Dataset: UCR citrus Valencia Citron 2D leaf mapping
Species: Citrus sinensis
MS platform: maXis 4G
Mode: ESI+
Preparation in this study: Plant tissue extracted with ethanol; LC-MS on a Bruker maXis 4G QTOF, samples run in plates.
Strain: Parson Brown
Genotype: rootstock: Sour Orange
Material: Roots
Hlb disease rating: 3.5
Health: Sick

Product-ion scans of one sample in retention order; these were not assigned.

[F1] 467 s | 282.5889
210.0676, 6.1;
262.0764, 29.9;
271.0803, 100.0;
272.0834, 7.4;
280.0855, 38.5

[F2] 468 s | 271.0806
165.0686, 6.7;
167.0679, 4.2;
168.0464, 3.9;
177.0496, 4.7;
189.0559, 5.0;
210.0661, 9.8;
211.0734, 6.0;
225.0984, 4.6;
242.0510, 5.0;
250.0412, 4.3;
252.0623, 3.8;
262.0762, 32.7;
262.3046, 4.2;
271.0809, 100.0

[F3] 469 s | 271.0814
143.9777, 13.3;
154.9432, 11.0;
170.0331, 11.0;
177.0458, 17.5;
210.0648, 19.7;
211.0761, 15.2;
213.0528, 12.0;
217.0992, 12.9;
226.0990, 14.2;
250.0732, 12.3;
254.0816, 12.9;
262.0746, 57.3;
262.2961, 10.7;
271.0807, 100.0

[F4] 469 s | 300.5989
165.0723, 4.2;
168.0461, 5.4;
177.0467, 5.8;
186.0550, 6.0;
225.0905, 5.9;
262.0753, 27.9;
262.2779, 4.2;
271.0789, 27.2;
280.0855, 34.2;
287.0891, 6.1;
289.0902, 100.0;
290.0946, 4.2

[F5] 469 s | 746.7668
262.0753, 32.7;
271.0827, 49.5;
280.0887, 32.3;
289.0883, 10.9;
383.1238, 26.8;
392.1265, 19.6;
504.1702, 100.0;
504.6721, 61.8;
505.1735, 23.8;
505.6745, 10.5;
507.1776, 26.0;
513.6787, 7.0;
524.6806, 8.1;
746.7689, 60.3

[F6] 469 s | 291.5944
168.0410, 9.9;
177.0466, 11.4;
210.0669, 21.6;
225.0940, 8.0;
244.0678, 6.4;
256.0607, 8.9;
262.0747, 37.8;
264.0858, 6.5;
271.0797, 20.4;
272.0826, 6.5;
279.0641, 12.7;
280.0501, 6.7;
280.0866, 44.3;
289.0915, 100.0

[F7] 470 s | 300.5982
168.0428, 5.2;
210.0640, 6.4;
262.0772, 12.8;
271.0789, 37.1;
280.0858, 33.3;
289.0922, 100.0;
298.0964, 5.3

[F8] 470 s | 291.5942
105.0733, 9.1;
165.0677, 8.8;
167.0820, 8.8;
168.0571, 9.1;
177.0605, 9.1;
183.1023, 11.6;
207.9927, 9.7;
251.0682, 26.4;
262.0719, 14.2;
270.0654, 8.8;
271.0914, 22.2;
271.2985, 9.4;
280.0819, 25.9;
289.0891, 100.0

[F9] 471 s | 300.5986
173.0342, 9.8;
177.0479, 27.5;
181.0223, 10.9;
186.1411, 9.8;
201.1653, 12.5;
229.0833, 13.1;
243.1032, 16.1;
271.0840, 30.0;
272.0723, 15.5;
280.0799, 55.3;
280.3202, 14.4;
287.0841, 9.8;
289.0888, 100.0;
291.9252, 13.1

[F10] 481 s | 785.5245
163.1498, 12.4;
177.0444, 21.1;
195.0545, 21.9;
203.1808, 11.9;
217.0736, 16.3;
235.0847, 23.2;
279.1111, 18.2;
319.1430, 11.7;
361.2051, 21.3;
379.2153, 100.0;
380.2209, 24.0;
481.2827, 21.8;
683.4594, 11.5;
785.5291, 15.4

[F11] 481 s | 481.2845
163.1486, 44.6;
177.0454, 40.4;
195.0497, 27.4;
203.1775, 45.8;
233.0484, 24.7;
235.0858, 23.2;
279.1087, 21.7;
295.0848, 27.1;
320.1515, 17.5;
337.2739, 18.7;
359.1735, 26.5;
361.2060, 19.9;
379.2116, 100.0;
380.2215, 26.2

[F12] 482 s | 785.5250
163.1502, 15.2;
177.0426, 15.5;
195.0565, 19.1;
203.1791, 11.2;
217.0760, 12.6;
235.0851, 21.8;
279.1114, 20.2;
361.2042, 17.6;
379.2158, 100.0;
380.2189, 19.7;
463.2728, 14.7;
481.2850, 19.2;
683.4532, 16.6;
785.5239, 15.4

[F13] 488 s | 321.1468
98.9778, 17.1;
161.0349, 10.6;
177.0497, 12.9;
195.0654, 57.1;
203.1253, 14.7;
221.1839, 10.1;
267.0745, 10.1;
270.9207, 24.0;
281.0840, 38.7;
289.1031, 13.8;
290.0819, 14.7;
308.9088, 17.1;
319.1950, 15.2;
321.1504, 100.0

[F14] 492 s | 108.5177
95.0309, 90.9;
96.0083, 84.9;
98.0126, 100.0;
105.0325, 100.0

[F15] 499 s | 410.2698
121.0283, 24.9;
122.0321, 2.3;
134.1041, 3.2;
161.1282, 3.6;
164.0719, 12.3;
165.0723, 2.5;
180.0655, 52.8;
181.0701, 4.4;
220.1675, 4.1;
248.1287, 6.8;
342.2089, 5.0;
385.1557, 2.7;
387.0004, 2.2;
410.2682, 100.0

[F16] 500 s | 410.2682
107.0491, 3.7;
121.0286, 14.4;
164.0684, 15.2;
180.0656, 64.8;
181.0675, 7.4;
229.0919, 2.9;
248.1255, 7.5;
329.1925, 3.3;
342.2107, 8.9;
358.3858, 2.7;
370.8780, 4.2;
410.2665, 100.0

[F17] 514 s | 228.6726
145.9280, 13.8;
159.0453, 21.3;
173.0573, 14.4;
175.0394, 100.0;
176.0424, 17.8;
185.1149, 13.6;
187.0360, 44.1;
187.0744, 15.2;
193.1305, 23.7;
201.0954, 13.3;
207.0918, 14.4;
207.1446, 52.1;
213.0500, 15.4;
214.0626, 30.8

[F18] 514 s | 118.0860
89.0613, 10.1;
100.0448, 7.1;
107.9559, 11.9;
116.0599, 6.3;
118.0879, 100.0

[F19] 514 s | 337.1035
140.9618, 9.1;
153.1233, 8.4;
204.0180, 11.5;
217.1359, 8.8;
294.1081, 9.1;
306.0070, 10.1;
306.7104, 9.5;
307.0154, 9.1;
310.0823, 10.5;
315.0989, 10.1;
324.0972, 9.1;
335.0518, 12.5;
335.1598, 16.2;
337.1021, 100.0

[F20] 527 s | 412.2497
82.0720, 7.0;
121.0284, 88.2;
122.0353, 12.9;
149.0220, 9.7;
180.0662, 37.8;
182.0460, 44.3;
194.0487, 6.3;
209.1386, 6.5;
342.1910, 6.7;
343.0704, 6.3;
344.1884, 13.0;
387.7063, 6.5;
410.2682, 100.0;
412.2505, 36.0

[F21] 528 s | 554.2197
89.0599, 5.1;
268.0644, 5.1;
284.0518, 8.5;
310.1064, 26.2;
312.1107, 5.0;
338.1033, 40.1;
339.1086, 8.9;
345.0165, 4.7;
366.1078, 4.6;
377.2132, 5.0;
435.3169, 5.9;
474.1976, 5.8;
503.7683, 5.1;
554.2215, 100.0

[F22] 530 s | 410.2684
96.0788, 4.0;
100.0679, 3.1;
121.0280, 74.6;
122.0317, 6.2;
164.0728, 13.0;
180.0665, 36.5;
222.1859, 3.5;
342.2064, 6.1;
410.2694, 100.0

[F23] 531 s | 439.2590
239.1439, 40.4;
319.1871, 15.8;
337.2044, 38.9;
343.9300, 11.7;
355.2106, 14.7;
394.2271, 12.8;
400.6885, 14.3;
403.2007, 19.6;
409.1822, 100.0;
409.6884, 47.9;
410.8104, 12.5;
428.8380, 11.7;
431.2776, 12.5;
437.1985, 14.0

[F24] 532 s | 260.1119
129.9943, 26.6;
131.0469, 28.7;
177.0593, 28.0;
189.0505, 79.0;
201.0560, 28.7;
203.0681, 42.6;
205.0509, 75.5;
216.0387, 34.9;
228.0919, 100.0;
229.0565, 32.2;
231.0674, 29.4;
237.0943, 34.9;
249.1564, 28.7;
258.1039, 43.3

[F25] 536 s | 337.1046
77.0519, 17.4;
105.0726, 12.8;
175.0402, 12.8;
189.0059, 19.3;
195.0452, 14.2;
201.0531, 21.6;
211.9561, 17.9;
253.1237, 13.3;
261.2141, 14.2;
294.7059, 12.8;
300.9908, 17.9;
326.1308, 15.6;
329.1996, 12.8;
337.1039, 100.0

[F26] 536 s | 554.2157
145.0167, 6.0;
236.9424, 6.0;
251.1503, 6.0;
252.1737, 6.2;
258.0810, 7.8;
280.0555, 6.0;
310.1097, 32.5;
311.1148, 7.1;
317.1750, 7.5;
323.2184, 6.3;
338.1010, 47.6;
339.1064, 11.4;
364.9536, 7.3;
554.2166, 100.0

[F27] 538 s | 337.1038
124.1151, 6.9;
175.0321, 9.8;
195.1203, 7.9;
207.0639, 7.5;
217.0297, 9.2;
218.9380, 7.5;
297.1308, 6.6;
303.1105, 7.2;
303.1887, 11.1;
309.9109, 9.5;
310.9193, 11.1;
313.9066, 6.9;
327.0361, 8.5;
337.1053, 100.0

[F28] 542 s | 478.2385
163.1433, 4.6;
206.0939, 4.6;
220.1080, 5.9;
234.1282, 9.1;
235.1360, 17.0;
239.0655, 6.6;
250.1589, 100.0;
251.0674, 10.5;
251.1625, 18.4;
316.2037, 15.3;
419.3014, 4.9;
422.1719, 8.4;
447.2723, 4.3;
478.2356, 94.3

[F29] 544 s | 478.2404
175.0322, 10.2;
195.1028, 10.2;
204.0841, 10.4;
250.1154, 11.5;
250.1584, 100.0;
251.0720, 36.0;
251.1657, 19.1;
260.1415, 11.5;
267.1194, 12.5;
316.2048, 11.5;
319.1353, 11.2;
324.1009, 10.7;
422.1617, 28.5;
478.2371, 81.7

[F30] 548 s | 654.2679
310.1087, 29.5;
311.1052, 9.2;
331.0838, 5.7;
337.0794, 5.9;
338.1034, 41.6;
339.0978, 11.7;
380.8401, 6.5;
534.1860, 9.5;
538.8145, 6.2;
554.2214, 12.1;
573.1094, 6.7;
583.4901, 5.4;
622.7176, 7.7;
654.2682, 100.0

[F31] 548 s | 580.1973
187.0391, 6.8;
210.0911, 6.4;
242.0303, 7.3;
284.0526, 15.0;
310.1064, 38.5;
322.0684, 10.2;
323.2157, 9.6;
338.0981, 32.3;
339.1076, 15.0;
346.8521, 7.3;
360.3689, 6.6;
512.1227, 6.6;
531.5300, 10.2;
580.1956, 100.0

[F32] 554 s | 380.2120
129.0720, 5.5;
159.1167, 5.8;
211.0826, 5.5;
232.1219, 5.8;
293.1779, 11.0;
311.1897, 100.0;
312.1986, 16.3;
313.1485, 17.2;
314.1434, 9.1;
329.1992, 92.8;
330.2156, 11.3;
335.2212, 10.8;
356.2136, 6.9;
357.2030, 11.9

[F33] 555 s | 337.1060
210.1279, 7.2;
229.0627, 6.2;
252.0215, 5.9;
270.0702, 8.0;
277.1910, 6.2;
294.1909, 8.5;
300.1918, 9.3;
308.9090, 6.7;
311.1892, 43.3;
326.3791, 6.4;
329.1928, 27.1;
334.2022, 9.8;
335.2105, 11.3;
337.1040, 100.0

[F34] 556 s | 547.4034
91.0002, 5.2;
163.1494, 5.3;
195.1245, 4.5;
293.1789, 14.6;
294.1810, 4.7;
311.1909, 100.0;
312.1896, 6.3;
329.1989, 93.5;
330.2080, 17.9;
402.8611, 5.1;
409.3569, 6.5;
493.0029, 4.7;
527.1222, 7.7;
547.4047, 46.9

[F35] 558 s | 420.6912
201.0494, 7.7;
321.0919, 6.9;
322.0739, 7.9;
332.1158, 37.4;
341.0655, 7.4;
341.1227, 100.0;
342.4000, 6.1;
343.1138, 7.2;
349.9356, 7.1;
350.1288, 50.5;
351.0960, 6.6;
353.1314, 10.1;
366.6510, 6.1;
419.1650, 20.5

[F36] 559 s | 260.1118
189.0530, 49.1;
203.0375, 35.0;
203.0631, 61.6;
205.0509, 95.8;
206.0585, 38.3;
210.8932, 32.5;
213.0535, 60.8;
215.0753, 39.2;
217.0502, 82.5;
227.0714, 51.7;
229.0527, 100.0;
230.0533, 38.3;
244.0690, 50.8;
251.1316, 35.8

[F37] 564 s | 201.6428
81.0696, 33.3;
115.0572, 41.0;
135.1004, 28.2;
170.1235, 56.4;
174.9950, 35.9;
178.1219, 25.6;
178.8094, 35.9;
179.0331, 41.0;
179.1274, 75.6;
184.0643, 25.6;
188.1335, 100.0;
190.1101, 41.0;
190.1386, 46.1;
199.1376, 56.4

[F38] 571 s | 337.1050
203.1410, 13.0;
206.1314, 13.8;
234.1289, 14.3;
238.0977, 18.8;
254.8898, 16.1;
265.0728, 10.3;
306.1038, 14.7;
308.9089, 20.5;
314.3447, 10.7;
316.1381, 13.0;
328.9086, 9.4;
330.8884, 8.5;
335.2281, 16.5;
337.1008, 100.0

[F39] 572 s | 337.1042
129.0212, 9.9;
159.1157, 9.5;
169.0516, 10.7;
180.0812, 10.3;
187.0422, 13.4;
191.0343, 9.5;
232.0333, 10.7;
255.0681, 10.3;
264.1584, 14.2;
274.1754, 9.9;
308.9106, 19.8;
325.0940, 16.6;
329.8920, 10.7;
337.1069, 100.0

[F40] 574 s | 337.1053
116.9742, 8.9;
145.0976, 6.8;
161.1327, 6.6;
177.0238, 9.7;
177.0424, 6.1;
189.0071, 7.6;
198.9988, 6.8;
201.0030, 6.3;
253.0708, 6.3;
288.8984, 16.1;
304.9311, 10.8;
326.9129, 6.1;
334.1477, 6.6;
337.1028, 100.0

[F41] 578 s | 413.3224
82.0264, 9.2;
202.8918, 8.5;
213.0567, 12.9;
267.8551, 11.5;
270.2069, 8.5;
276.9758, 10.2;
326.8088, 9.8;
332.1200, 9.2;
350.8609, 9.5;
353.8663, 11.9;
354.0967, 9.2;
386.8705, 11.5;
388.3322, 11.2;
413.3284, 100.0

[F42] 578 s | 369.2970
119.0830, 9.1;
173.1292, 10.2;
213.1707, 8.4;
233.9843, 9.5;
243.0996, 9.5;
275.8977, 12.7;
280.0164, 8.7;
307.1685, 9.5;
307.9150, 9.1;
322.8465, 9.5;
339.3974, 12.7;
344.1593, 10.5;
348.9038, 9.5;
369.2972, 100.0

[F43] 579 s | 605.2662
214.0532, 16.0;
226.0519, 17.0;
250.1582, 28.0;
267.0559, 18.0;
308.0646, 18.0;
310.1082, 88.5;
338.0997, 100.0;
339.1159, 18.5;
340.1158, 19.5;
502.2858, 19.5;
587.2573, 27.0;
587.3748, 18.0;
588.2645, 30.0;
605.2689, 93.0

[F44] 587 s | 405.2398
107.0812, 16.6;
150.1388, 14.7;
163.1467, 24.1;
189.0541, 100.0;
203.0699, 25.5;
217.0926, 14.0;
243.1013, 72.7;
244.1103, 15.8;
255.1016, 56.1;
256.1039, 28.8;
281.1172, 33.8;
283.1344, 14.0;
296.1274, 20.5;
405.2452, 46.8

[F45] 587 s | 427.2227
233.0711, 11.3;
259.1693, 15.3;
285.1823, 13.0;
299.9055, 11.0;
314.8769, 17.3;
321.3850, 9.6;
327.2040, 10.0;
360.8445, 10.0;
361.8478, 9.6;
386.8783, 10.3;
398.8447, 15.3;
413.3371, 10.6;
420.9958, 13.0;
427.2251, 100.0

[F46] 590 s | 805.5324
137.1355, 28.3;
207.2045, 22.2;
225.1210, 34.4;
255.1017, 42.9;
337.3459, 100.0;
338.3511, 34.4;
365.3417, 40.9;
366.3499, 22.7;
383.3565, 37.9;
405.2413, 22.7;
427.2282, 33.8;
428.2221, 30.8;
625.4688, 68.7;
626.4837, 31.3

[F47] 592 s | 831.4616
145.0446, 5.5;
211.1477, 4.4;
427.2238, 100.0;
428.2296, 18.6;
429.2371, 5.3;
445.8206, 5.2;
446.8070, 5.0;
481.1519, 4.3;
559.1607, 4.3;
636.4669, 4.3;
652.8665, 4.3;
763.5551, 4.3;
828.5297, 5.0;
829.5214, 11.7

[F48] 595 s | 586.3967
86.0967, 85.1;
151.1516, 14.2;
152.1186, 13.8;
183.1478, 13.8;
211.1398, 17.5;
227.1887, 14.9;
253.1670, 17.5;
399.8308, 14.6;
459.3234, 14.9;
518.7298, 12.0;
529.8599, 14.6;
572.4109, 15.3;
575.9108, 20.0;
586.3975, 100.0

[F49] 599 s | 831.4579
427.1707, 4.0;
427.2240, 100.0;
428.2302, 36.1;
429.2319, 15.1;
594.8868, 5.2;
727.2057, 4.2

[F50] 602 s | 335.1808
141.0249, 9.8;
201.0917, 8.4;
215.0531, 10.8;
241.2183, 12.8;
242.2214, 12.8;
246.1104, 8.8;
261.0630, 33.0;
262.0695, 13.5;
275.1484, 13.8;
303.7387, 10.8;
307.9937, 13.1;
330.9202, 11.8;
332.3245, 9.1;
335.1779, 100.0

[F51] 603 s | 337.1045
177.8516, 8.8;
221.0155, 13.4;
235.0798, 8.8;
241.2171, 19.1;
257.2564, 9.8;
285.8876, 9.3;
293.0948, 9.0;
294.2384, 14.2;
303.2404, 18.6;
303.7373, 10.6;
331.2162, 58.2;
332.2266, 12.1;
335.1815, 40.3;
337.1060, 100.0

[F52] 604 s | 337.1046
155.8138, 7.2;
183.1797, 6.0;
201.1187, 8.4;
260.1153, 6.0;
261.0588, 6.0;
299.0458, 7.2;
303.2431, 29.2;
313.2060, 9.7;
314.7453, 6.3;
331.2121, 58.0;
332.2160, 10.0;
335.1817, 27.6;
335.2223, 36.7;
337.1043, 100.0

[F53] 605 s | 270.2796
96.0890, 7.2;
99.1055, 4.7;
116.9353, 7.7;
144.0018, 4.2;
149.8333, 7.2;
158.8876, 4.2;
160.0977, 5.2;
165.0807, 4.2;
187.9919, 3.7;
210.9606, 7.2;
222.9061, 4.2;
237.9149, 5.7;
243.0280, 4.2;
270.2817, 100.0

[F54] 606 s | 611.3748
334.1764, 1.8;
337.2306, 2.5;
351.6881, 1.9;
362.2256, 1.9;
415.7572, 1.9;
418.7792, 2.0;
439.1206, 1.9;
439.2546, 2.5;
540.8299, 2.7;
541.3335, 3.6;
546.3179, 2.0;
597.8689, 2.2;
603.8915, 2.1;
611.3705, 100.0

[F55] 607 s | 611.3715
354.2170, 1.8;
354.7122, 1.7;
368.3799, 1.6;
371.2133, 2.1;
375.7317, 1.6;
376.2039, 1.6;
410.7594, 4.7;
415.7436, 2.9;
424.2664, 2.5;
463.2491, 1.6;
484.7959, 1.7;
597.3692, 2.6;
597.8718, 2.7;
611.3712, 100.0

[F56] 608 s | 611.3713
170.2199, 1.7;
303.1995, 1.6;
311.0882, 1.6;
354.7389, 1.9;
381.2271, 1.8;
410.7574, 2.8;
411.2548, 1.7;
464.2522, 2.4;
484.2927, 3.1;
497.1682, 1.9;
537.3380, 2.2;
541.3354, 1.8;
554.3282, 1.7;
611.3698, 100.0

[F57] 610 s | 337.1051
176.0364, 9.0;
187.1181, 11.5;
229.0884, 11.5;
254.8812, 10.3;
276.0070, 10.3;
288.8503, 9.4;
289.8982, 11.5;
293.0094, 11.1;
295.0097, 12.0;
304.7954, 9.8;
316.8982, 12.4;
317.6757, 14.1;
331.2155, 9.8;
337.1057, 100.0

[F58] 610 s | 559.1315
151.0749, 1.7;
217.1253, 1.7;
224.0620, 2.1;
225.0472, 2.0;
226.0463, 1.7;
301.0544, 2.9;
357.0785, 1.7;
371.0966, 3.2;
373.1057, 5.2;
433.8250, 1.7;
483.7799, 1.8;
489.8522, 1.8;
499.2590, 1.6;
559.1316, 100.0

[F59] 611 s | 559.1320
223.0686, 1.8;
225.0465, 1.1;
227.0406, 1.1;
285.0110, 0.5;
287.0079, 0.7;
299.0801, 1.0;
355.0710, 0.6;
356.0664, 0.6;
371.1039, 1.7;
372.1013, 1.0;
373.0999, 2.8;
374.1023, 0.8;
447.1110, 0.5;
559.1317, 100.0

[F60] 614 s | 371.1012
91.0577, 32.7;
149.0491, 13.3;
167.0573, 14.7;
193.9918, 21.3;
208.0364, 17.5;
259.0970, 15.2;
266.9962, 14.2;
278.0120, 13.3;
285.0146, 53.6;
295.1267, 24.2;
303.0156, 16.6;
340.0189, 16.1;
355.0711, 100.0;
359.2487, 14.2
